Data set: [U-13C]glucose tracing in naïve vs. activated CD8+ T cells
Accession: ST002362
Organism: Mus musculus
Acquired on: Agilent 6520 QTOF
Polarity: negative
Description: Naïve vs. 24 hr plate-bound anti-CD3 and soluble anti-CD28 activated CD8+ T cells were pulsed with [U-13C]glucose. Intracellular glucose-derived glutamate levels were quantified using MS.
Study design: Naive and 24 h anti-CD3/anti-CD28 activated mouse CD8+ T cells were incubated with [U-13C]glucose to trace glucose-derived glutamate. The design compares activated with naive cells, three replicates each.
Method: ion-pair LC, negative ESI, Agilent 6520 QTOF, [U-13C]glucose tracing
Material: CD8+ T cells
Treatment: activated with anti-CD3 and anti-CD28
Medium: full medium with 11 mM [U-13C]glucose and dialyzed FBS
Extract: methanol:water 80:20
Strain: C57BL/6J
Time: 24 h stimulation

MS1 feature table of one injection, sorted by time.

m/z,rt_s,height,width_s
381.011,177,1.3e3,2
335.009,177,1.2e3,5
230.999,177,1.5e3,7
299.002,177,1.3e3,5
303.008,177,1.2e3,5
467.012,178,1.4e3,6
395.011,178,1.4e3,7
471.014,178,1.4e3,26
487.019,178,1.3e3,14
349.003,178,1.2e3,3
401.013,178,1.5e3,7
495.019,178,1.2e3,21
469.013,178,1.3e3,2
319.002,178,1.6e3,5
278.992,178,1.4e3,2
403.014,178,1.2e3,25
443.017,179,1.2e3,3
361.002,179,2.2e3,41
417.016,179,1.4e3,6
305.013,179,1.3e3,1
307.004,179,1.7e3,19
207.002,179,1.2e3,15
247.001,180,1.4e3,26
433.015,180,1.2e3,6
431.012,180,1.3e3,16
415.015,180,1.2e3,11
533.024,180,1.2e3,3
423.008,180,1.6e3,6
379.005,180,1.5e3,2
475.013,180,1.4e3,28
287.002,180,1.3e3,4
393.005,181,1.6e3,3
425.012,181,1.4e3,20
345.009,181,1.2e3,3
280.996,181,1.8e3,1
283.006,181,1.5e3,9
387.016,181,1.6e3,16
457.010,181,1.3e3,4
194.103,182,1.2e3,6
399.018,182,1.2e3,1
371.008,182,1.3e3,9
341.006,182,2.2e3,26
378.998,182,1.5e3,5
317.003,182,1.2e3,1
381.005,183,1.4e3,11
347.003,183,1.3e3,8
389.008,183,1.3e3,14
223.011,183,1.2e3,7
419.018,183,1.4e3,6
256.997,183,1.4e3,6
182.991,184,3.2e3,85
339.009,184,1.7e3,10
263.001,184,1.4e3,7
417.013,184,1.4e3,3
236.998,184,1.2e3,3
268.997,184,1.9e3,13
385.013,184,1.2e3,6
361.003,184,2.2e3,3
369.007,184,1.5e3,12
299.003,184,1.3e3,7
325.003,185,1.8e3,4
274.996,185,1.4e3,3
421.014,185,1.4e3,17
291.009,185,2.2e3,47
393.009,185,1.7e3,4
225.001,185,1.3e3,5
409.007,185,1.3e3,14
275.000,185,1.2e3,8
103.003,185,1.9e3,21
305.010,185,1.5e3,15
351.011,185,1.3e3,2
238.999,185,1.2e3,12
103.029,185,1.9e3,42
268.999,185,1.9e3,3
328.998,185,1.5e3,1
280.999,186,1.7e3,16
473.010,186,1.3e3,13
283.005,186,1.2e3,3
301.007,186,1.5e3,3
379.001,186,1.6e3,10
278.993,186,1.4e3,3
277.000,187,2.1e3,5
389.008,187,1.5e3,13
371.010,187,1.6e3,20
377.003,187,1.4e3,2
345.008,187,1.4e3,2
343.006,187,2.3e3,41
241.009,187,2.1e3,13
311.003,187,1.2e3,12
331.002,187,1.3e3,3
351.007,188,1.7e3,12
319.004,188,1.7e3,11
415.011,188,1.2e3,3
180.988,188,1.7e3,2
367.010,188,1.3e3,3
487.014,188,1.2e3,3
317.006,188,1.5e3,8
273.014,188,1.4e3,3
467.009,188,1.2e3,3
274.998,188,1.2e3,4
264.998,188,1.7e3,3
294.998,188,1.6e3,33
321.010,189,1.6e3,13
301.012,189,1.5e3,1
411.010,189,1.3e3,4
333.007,189,1.6e3,6
409.009,189,1.2e3,10
349.005,189,1.2e3,6
278.996,189,1.3e3,1
283.005,189,1.3e3,9
303.005,190,1.2e3,7
391.005,190,1.8e3,14
357.004,190,1.8e3,2
531.014,190,1.3e3,3
267.112,190,1.3e3,3
451.018,190,1.2e3,6
180.988,191,1.6e3,3
321.007,191,1.3e3,4
319.006,191,1.6e3,7
307.007,191,1.4e3,3
501.019,191,1.2e3,4
333.007,191,1.2e3,1
377.008,191,1.3e3,16
405.013,191,1.7e3,17
150.998,191,1.3e3,27
223.013,191,1.2e3,5
369.012,191,1.2e3,2
207.003,192,1.4e3,11
383.012,192,1.2e3,1
385.008,192,1.4e3,10
327.004,192,1.3e3,2
433.012,192,1.2e3,3
287.004,192,1.5e3,7
331.007,192,1.3e3,3
441.007,192,1.3e3,8
236.996,192,1.2e3,3
335.008,192,1.2e3,3
411.003,192,1.2e3,5
326.999,193,1.4e3,7
387.020,193,1.3e3,3
355.009,193,1.9e3,4
337.014,193,1.5e3,3
367.009,193,1.2e3,5
264.999,193,1.6e3,6
273.015,193,1.5e3,6
425.010,193,1.3e3,10
162.993,194,1.7e3,4
305.016,194,1.3e3,2
393.005,194,1.7e3,10
417.015,195,1.5e3,13
347.006,195,1.2e3,6
483.020,195,1.2e3,6
359.002,195,1.9e3,10
330.082,195,4.4e3,24
469.019,195,1.4e3,18
275.000,195,1.2e3,2
267.114,196,1.7e3,9
294.999,196,1.5e3,9
285.003,196,1.4e3,10
257.000,196,1.3e3,10
194.104,196,2.2e3,14
378.998,196,1.6e3,2
231.000,196,1.2e3,2
407.007,196,1.6e3,1
453.016,196,1.4e3,32
367.014,196,1.3e3,5
303.008,196,1.2e3,4
351.008,197,1.6e3,6
287.000,197,1.4e3,2
487.015,197,1.2e3,9
393.010,198,1.7e3,4
345.132,198,3.3e3,12
421.012,199,1.2e3,2
360.182,199,3.2e3,9
387.014,199,1.5e3,5
273.016,199,1.7e3,3
295.002,200,1.8e3,3
285.003,200,1.5e3,1
277.143,200,1.2e3,3
315.007,200,1.2e3,13
391.005,200,1.8e3,3
262.997,200,1.4e3,3
283.009,200,1.2e3,2
343.007,201,2.3e3,22
213.001,201,1.2e3,2
353.017,201,1.4e3,2
355.013,201,2.5e3,35
267.010,201,1.2e3,2
186.997,201,1.2e3,4
162.996,202,1.7e3,10
473.012,202,1.4e3,11
383.019,202,1.3e3,2
373.008,202,2.4e3,13
359.005,202,2.0e3,6
218.993,202,2.0e3,5
337.014,202,1.7e3,5
263.003,202,1.4e3,6
251.005,202,1.3e3,10
437.018,203,1.8e3,7
257.002,203,1.8e3,8
381.007,203,1.4e3,16
337.009,203,1.8e3,1
329.001,203,1.7e3,19
230.998,203,1.5e3,4
236.998,203,1.4e3,5
223.011,203,1.2e3,11
325.006,203,2.0e3,26
457.016,203,1.6e3,7
381.013,204,1.5e3,2
151.000,204,1.4e3,5
159.008,204,1.4e3,17
413.019,204,1.4e3,3
345.003,204,1.3e3,2
180.991,204,2.2e3,13
389.011,204,1.6e3,6
379.003,204,1.9e3,13
281.001,204,1.7e3,4
417.017,204,1.6e3,4
315.009,204,1.4e3,3
499.023,204,1.2e3,6
393.010,205,2.2e3,16
455.014,205,1.7e3,66
457.021,205,1.5e3,2
239.001,205,1.4e3,14
471.017,205,1.3e3,15
237.001,205,1.2e3,1
241.008,205,2.6e3,5
421.017,205,1.6e3,10
519.018,205,1.3e3,5
507.024,205,1.2e3,2
361.008,205,2.7e3,33
403.015,205,1.6e3,14
567.024,205,1.3e3,13
191.012,205,1.2e3,4
274.999,205,2.0e3,21
243.000,205,1.4e3,5
236.997,206,1.5e3,2
481.013,206,1.4e3,13
537.025,206,1.3e3,7
463.019,206,1.3e3,3
248.979,206,4.1e3,27
234.999,206,1.2e3,5
489.019,206,1.4e3,7
323.010,206,2.6e3,71
162.998,206,2.3e3,7
333.011,206,2.1e3,18
439.016,206,1.7e3,29
311.010,206,1.4e3,2
429.017,206,1.4e3,4
117.005,206,1.3e3,2
241.006,207,2.9e3,2
469.022,207,1.6e3,14
281.004,207,1.5e3,2
531.007,207,1.4e3,1
259.006,207,2.9e3,2
435.016,207,1.8e3,9
367.010,207,1.7e3,11
191.008,207,1.3e3,1
529.025,207,1.2e3,5
327.000,207,2.1e3,9
329.005,207,1.8e3,5
415.016,207,1.7e3,2
168.994,207,1.7e3,8
142.994,207,1.3e3,32
223.009,207,1.3e3,3
211.000,207,1.2e3,3
375.008,207,2.2e3,50
423.010,207,2.1e3,24
475.022,207,1.7e3,2
347.005,207,1.5e3,8
471.017,207,1.5e3,2
187.043,207,1.4e3,2
261.003,207,1.2e3,5
419.013,208,2.0e3,2
429.021,208,1.7e3,5
425.015,208,1.5e3,6
263.003,208,1.4e3,2
230.997,208,1.9e3,1
407.011,208,1.7e3,12
278.995,208,1.5e3,11
485.016,208,1.4e3,7
465.020,208,1.4e3,15
161.045,208,1.3e3,10
339.008,208,2.5e3,29
218.995,208,2.3e3,9
295.006,208,2.0e3,11
239.004,208,1.4e3,3
493.017,208,1.4e3,4
475.018,208,1.7e3,6
228.999,208,1.7e3,10
445.018,208,1.5e3,7
191.011,208,1.3e3,3
289.010,209,2.0e3,13
251.007,209,1.8e3,5
345.007,209,1.7e3,17
283.007,209,1.6e3,10
397.018,209,1.5e3,4
223.012,209,1.5e3,3
457.020,209,1.4e3,3
255.007,209,1.3e3,3
529.032,209,1.2e3,2
357.008,209,2.2e3,31
305.010,209,1.9e3,5
533.027,209,1.4e3,10
569.024,209,1.3e3,8
273.014,209,2.1e3,10
212.994,209,1.5e3,7
309.004,209,3.2e3,53
241.007,209,2.9e3,12
325.006,209,2.2e3,19
311.006,209,1.5e3,13
555.025,209,1.2e3,3
244.994,210,4.8e3,31
545.024,210,1.3e3,4
577.030,210,1.2e3,9
291.010,210,3.4e3,46
209.005,210,3.1e3,41
377.008,210,1.7e3,12
505.021,210,1.5e3,15
549.026,210,1.4e3,11
499.016,210,1.4e3,2
373.012,210,2.7e3,35
405.018,210,2.3e3,33
401.015,210,2.1e3,39
533.022,210,1.4e3,1
299.010,210,1.9e3,10
379.007,210,1.9e3,6
177.000,211,4.0e3,29
180.993,211,2.7e3,10
319.006,211,2.4e3,15
575.030,211,1.2e3,14
265.001,211,2.9e3,4
395.014,211,1.9e3,21
231.000,211,1.9e3,3
279.059,211,1.8e3,17
423.012,211,1.8e3,6
139.003,211,1.8e3,7
403.017,211,1.7e3,29
537.030,211,1.3e3,4
355.015,211,2.6e3,39
391.009,211,2.6e3,13
333.011,211,2.4e3,2
247.005,211,2.3e3,23
168.994,211,2.0e3,16
407.016,211,1.8e3,12
303.007,211,1.8e3,15
353.008,211,1.8e3,7
443.016,211,1.7e3,15
451.020,211,1.7e3,21
371.013,211,1.7e3,5
315.008,211,1.7e3,5
555.032,211,1.2e3,5
192.996,211,2.4e3,5
275.004,211,1.6e3,2
493.024,211,1.5e3,10
221.000,211,1.5e3,8
217.011,211,1.5e3,5
261.006,211,1.4e3,3
189.026,211,1.4e3,2
265.002,211,2.5e3,2
335.007,211,2.3e3,12
212.993,211,1.8e3,1
413.020,212,2.0e3,7
487.024,212,1.8e3,46
421.017,212,1.8e3,10
409.013,212,1.7e3,15
529.031,212,1.4e3,3
211.001,212,1.3e3,5
509.030,212,1.3e3,11
525.022,212,1.3e3,7
507.032,212,1.3e3,2
248.987,212,3.0e3,3
307.006,212,2.6e3,34
369.014,212,2.1e3,36
223.009,212,1.7e3,3
239.001,212,1.6e3,7
461.019,212,1.4e3,13
521.026,212,1.3e3,11
475.023,212,1.3e3,4
359.006,212,2.6e3,16
337.012,212,2.2e3,16
553.031,212,1.2e3,2
327.006,212,2.2e3,11
419.019,212,2.1e3,29
353.013,212,1.7e3,11
351.011,213,2.4e3,19
403.023,213,1.5e3,2
341.009,213,3.0e3,46
389.014,213,1.8e3,21
491.020,213,1.4e3,15
459.024,213,1.4e3,2
305.011,213,2.2e3,6
345.012,213,1.9e3,4
405.020,213,1.8e3,2
365.015,213,1.7e3,11
531.013,213,1.7e3,6
501.024,213,1.5e3,16
197.809,213,1.2e3,5
170.994,213,1.9e3,9
212.997,213,1.7e3,3
